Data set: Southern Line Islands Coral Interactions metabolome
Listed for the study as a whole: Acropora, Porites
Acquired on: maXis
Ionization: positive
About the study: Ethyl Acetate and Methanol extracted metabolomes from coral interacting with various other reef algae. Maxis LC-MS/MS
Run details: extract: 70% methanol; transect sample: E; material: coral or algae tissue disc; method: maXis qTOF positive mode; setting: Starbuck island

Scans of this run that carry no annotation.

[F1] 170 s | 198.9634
96.9367: 2195
108.9593: 2439
116.9131: 2988
116.9303: 2805
120.9500: 4511
121.9591: 2561
122.9480: 4755
132.9694: 2988
134.9436: 2195
138.9527: 7319
140.9578: 2683
152.9566: 2622
156.9602: 9999
157.9669: 2195
159.9792: 2622
166.9556: 2134
174.9725: 7074
175.9689: 2378

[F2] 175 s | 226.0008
98.9597: 6015
101.9499: 3415
112.9319: 4065
115.9617: 3415
116.9347: 3576
120.9557: 3740
126.9526: 3576
128.9586: 3496
138.9621: 6342
140.9838: 3088
154.9299: 3740
156.9719: 2927
166.0861: 3496
166.9568: 6586
174.9900: 9999
178.9110: 3576
183.1258: 3576
185.9729: 3415

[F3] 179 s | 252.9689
136.9307: 1852
141.9902: 1898
150.9645: 2130
156.9205: 1944
164.9261: 1759
178.8976: 1852
183.9103: 1898
185.9294: 2407
198.9325: 7221
198.9653: 2176
199.9322: 3935
208.9270: 2130
209.9265: 1389
209.9524: 2084
216.9405: 6850
234.9553: 9999
235.9571: 2546
236.9427: 2314

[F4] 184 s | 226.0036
98.9617: 2966
104.9601: 3559
116.9347: 3474
117.9816: 4746
118.9688: 2795
122.9680: 4238
123.0828: 3051
128.9609: 3388
137.9801: 3645
138.9615: 3134
140.9629: 2795
148.9441: 2795
153.1144: 3474
156.9762: 9999
157.9820: 5082
164.9160: 3474
174.9884: 4831
184.9701: 3559

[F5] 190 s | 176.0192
88.9505: 864
89.0256: 3457
100.9514: 432
118.9686: 2531
120.9501: 1296
121.9525: 2531
122.9458: 2221
123.9453: 1789
124.9244: 2593
138.9512: 5371
140.9438: 2964
141.9949: 2654
150.9570: 2900
152.9517: 2160
156.9633: 9999
158.9730: 2715
160.0902: 1296
168.9556: 2284

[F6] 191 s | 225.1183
97.9386: 3174
99.9719: 3730
104.9600: 3413
114.9565: 3889
120.0522: 3808
120.9526: 3254
122.9458: 3174
131.0029: 2619
138.9640: 4919
140.9556: 3650
156.9790: 9999
160.9374: 3095
167.0517: 2619
174.9847: 3730
180.9559: 3650
184.9695: 4047
196.9350: 3413
203.9455: 3491

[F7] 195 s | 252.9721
100.9594: 3606
101.9497: 2868
125.9878: 3769
156.9736: 6147
174.1273: 3442
183.9129: 3525
192.9915: 2951
198.7771: 5000
198.9290: 7621
198.9567: 3361
199.9212: 3935
200.9410: 3115
202.9376: 3115
216.9439: 5737
217.9411: 3115
234.9509: 9999
236.9454: 2868
237.9606: 3115

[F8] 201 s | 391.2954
115.8545: 1968
123.0826: 3278
149.0249: 9999
198.0594: 3195
215.8942: 2049
232.9308: 2705
252.0499: 2213
257.8560: 3442
277.1301: 2705
287.9422: 1968
290.8676: 3032
292.9964: 3195
316.8440: 3361
318.8275: 3278
325.1776: 2213
330.8332: 2705
331.1627: 1639
337.8789: 3689

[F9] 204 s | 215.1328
88.9636: 2844
128.0627: 2759
132.9005: 3361
133.9304: 3447
134.9366: 3620
156.9735: 3879
161.1294: 3794
170.0932: 3103
174.9803: 9999
178.9268: 3535
186.9239: 3447
194.9069: 2069

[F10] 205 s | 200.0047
100.9374: 1538
116.9281: 2500
116.9733: 1922
120.9501: 3205
128.9516: 2179
138.9569: 9999
139.9649: 2500
144.9605: 3205
150.9521: 2243
154.9297: 1666
156.9683: 5258
157.9718: 3525
158.9683: 5961
162.9154: 1987
174.9789: 2435
179.9852: 1922

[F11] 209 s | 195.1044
91.0521: 2868
114.9544: 3278
120.9502: 2705
136.0533: 2868
138.9672: 4179
144.9319: 4179
151.1088: 3689
155.8975: 2295
156.9616: 5820
157.0252: 1147
162.9689: 3935
174.9742: 9999
176.9754: 3442
188.1260: 1721

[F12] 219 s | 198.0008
105.9471: 2435
106.9904: 5834
116.9324: 2693
116.9776: 2243
117.0551: 2820
118.8731: 2693
120.9523: 2820
122.9471: 2307
134.9422: 2563
138.9492: 9999
138.9745: 6860
139.0606: 2563
140.9663: 2949
156.9606: 6796
158.9691: 2372
174.9747: 5385
175.9812: 2563
176.9806: 6537

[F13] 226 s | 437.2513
194.1186: 8133
195.0987: 7966
196.9713: 7117
273.1520: 9323
289.2948: 7457
291.0035: 6949
306.1795: 9999
325.8815: 7117
336.8372: 7117
337.8790: 9323
339.8685: 6781
341.2606: 7457
344.0421: 7457
347.8811: 9323
349.8290: 8133
362.8241: 9323
388.8733: 8133
426.3338: 9150

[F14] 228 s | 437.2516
108.0905: 6537
124.1204: 7883
137.0021: 7883
155.1800: 8459
164.9209: 7689
272.8856: 6537
277.8629: 9423
280.8869: 8653
289.9112: 9617
295.1912: 6731
302.8868: 6925
324.9874: 6537
329.1629: 7113
344.3486: 7883
350.8795: 8459
354.8313: 6537
384.8450: 9999
400.8605: 6925

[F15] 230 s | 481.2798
112.9911: 7036
183.0691: 6666
201.9918: 5185
254.8574: 4259
264.9936: 6111
288.8921: 8518
301.8763: 7592
321.3273: 7777
326.9675: 7222
330.8478: 7222
332.8492: 7407
334.8602: 7036
346.8536: 4444
370.8253: 4444
394.8738: 9073
396.8300: 9999
410.8726: 4629
465.2419: 6666

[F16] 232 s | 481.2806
135.1171: 5789
153.0503: 5963
294.8290: 6493
329.8748: 8944
330.3811: 6839
349.3604: 9999
385.0327: 6666
389.3054: 6141
391.3501: 6839
409.8608: 6493
413.1635: 6314
413.3253: 7716
440.8263: 7369
447.8116: 8771
451.5298: 8067
453.3291: 6314
455.5056: 6666
477.0532: 6493

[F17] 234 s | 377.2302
107.0317: 7048
164.9312: 7209
180.0014: 5571
203.1221: 7209
211.0642: 5080
220.8975: 6553
229.1102: 6062
244.9221: 7700
245.8918: 9999
250.9044: 7209
253.8798: 8521
270.9069: 5080
274.8852: 5245
279.3448: 7539
297.9608: 6062
320.1690: 7539
336.3699: 6553
364.8668: 6883

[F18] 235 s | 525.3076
292.8604: 6039
293.1466: 9999
302.9321: 8330
339.0913: 6458
340.8638: 8748
363.3553: 7704
365.1520: 7290
369.8948: 9369
374.8878: 7290
407.1014: 7916
444.7968: 5832
460.3311: 5625
463.8223: 7497
467.3137: 5832
477.1576: 7083

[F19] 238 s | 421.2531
132.9853: 7212
242.9292: 5903
244.9061: 5903
259.0301: 8361
274.9276: 7706
300.9084: 7047
307.1656: 5244
311.8576: 7871
332.2173: 8031
336.1285: 9999
338.8708: 8031
342.8504: 8525
350.8755: 5409
355.9191: 9019
362.8805: 6722
379.8049: 8361
384.1656: 6722
414.8515: 8361

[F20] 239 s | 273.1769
101.9617: 1462
116.0579: 1395
154.9295: 1362
158.9035: 1428
158.9236: 1594
164.9564: 1495
171.1051: 1561
184.1110: 4619
185.1179: 9999
186.1246: 2292
198.9330: 2890
200.1105: 1495
208.0070: 1362
212.1031: 1628
234.9507: 1462
242.1573: 1395
256.1653: 3188
269.1565: 1428

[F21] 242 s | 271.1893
162.9028: 2179
172.9396: 1999
173.0915: 2036
183.0422: 1999
183.1006: 2036
184.1103: 3786
185.1220: 8212
187.1277: 1786
190.0828: 1999
198.1270: 9999
199.1324: 2749
212.1379: 2678
216.1312: 1857
226.1638: 3679
227.1613: 3286
240.9543: 1929
254.1499: 2785
254.1708: 2214

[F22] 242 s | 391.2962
101.9458: 7744
109.0777: 6773
143.0832: 6127
149.0234: 7744
233.0706: 7576
264.8802: 6773
277.3390: 9350
293.8727: 7094
294.0263: 9189
297.8989: 8547
301.8832: 6612
306.8939: 7255
328.1707: 6452
329.8819: 6612
330.8804: 9999
334.8967: 6773
337.8461: 8386
389.2116: 7576

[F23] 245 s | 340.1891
163.1467: 3274
194.9152: 3545
207.1069: 3274
209.0793: 4909
214.9331: 4362
230.9423: 4545
241.0685: 3091
247.0758: 4182
255.9324: 4819
269.2319: 2910
274.1562: 4362
275.1589: 3364
278.9023: 3728
292.9044: 3999
293.9102: 3181
294.9313: 2910
297.7510: 2636
299.9048: 9999

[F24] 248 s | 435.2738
135.9255: 5438
155.0411: 6665
192.7924: 5966
220.9356: 6490
225.0430: 6490
227.0899: 7367
263.0464: 9999
280.8766: 8598
312.9904: 5787
330.8547: 7895
342.8541: 4561
344.3483: 5613
346.7383: 4735
371.2121: 4735
378.7546: 8598
379.1304: 6844
396.9010: 5613
433.2489: 4910

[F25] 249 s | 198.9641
55.9230: 2895
116.9797: 3244
122.9502: 2807
138.9500: 9647
140.9107: 3596
140.9627: 2719
150.9497: 4299
150.9741: 4211
152.9492: 2807
155.9719: 3596
156.9623: 7631
158.9689: 4912
166.9565: 2544
174.9691: 9999
174.9921: 5175
175.9679: 3596
176.9764: 3508
195.0013: 3859

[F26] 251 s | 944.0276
223.0889: 7722
281.1372: 7495
384.1427: 8177
622.8110: 9090
660.7386: 6359
718.1603: 6813
726.6821: 6813
728.7438: 5677
746.2723: 2500
785.1298: 9313
809.6899: 5000
813.2164: 4088
835.6463: 9999
928.6054: 1364

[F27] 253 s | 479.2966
164.9133: 6298
212.1006: 6480
221.0898: 9817
277.0905: 8890
284.8772: 7037
300.9779: 6850
302.1946: 7225
311.1765: 8890
349.8217: 9442
362.8507: 6850
378.8751: 9817
385.2943: 9999
399.0337: 9260
401.7857: 7964
402.8716: 6298
415.7160: 6850
421.2411: 6480
452.9434: 7407

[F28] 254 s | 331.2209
57.0359: 6379
158.9239: 5000
180.0254: 7411
184.1047: 8791
206.8923: 9481
207.0956: 1034
240.0685: 4828
262.1244: 9999
273.1653: 5861
280.9070: 8272
282.8953: 8448
290.9085: 8962
299.8775: 4828
303.0082: 5171
315.1848: 3446
329.1558: 1552
329.1811: 2585

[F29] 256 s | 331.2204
93.0687: 3941
118.8862: 4229
135.9489: 4518
139.0716: 4903
140.8659: 5000
145.0158: 3941
155.0413: 4229
173.0863: 4038
204.9729: 4135
206.9123: 4038
215.0121: 4038
249.9626: 4614
257.9009: 4326
260.9238: 4903
269.9216: 4903
291.9074: 5191
329.0764: 5481
329.1910: 9999

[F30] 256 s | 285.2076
83.0071: 3125
111.8578: 2863
171.1046: 2500
183.1049: 4738
184.1109: 7289
185.1185: 9999
195.0710: 2344
198.1277: 6303
199.1358: 4323
212.1431: 3542
213.9278: 2761
216.8810: 2500
227.1241: 2761
227.1892: 2812
240.1731: 4895
241.1892: 2447
242.1453: 2605
268.1685: 4270
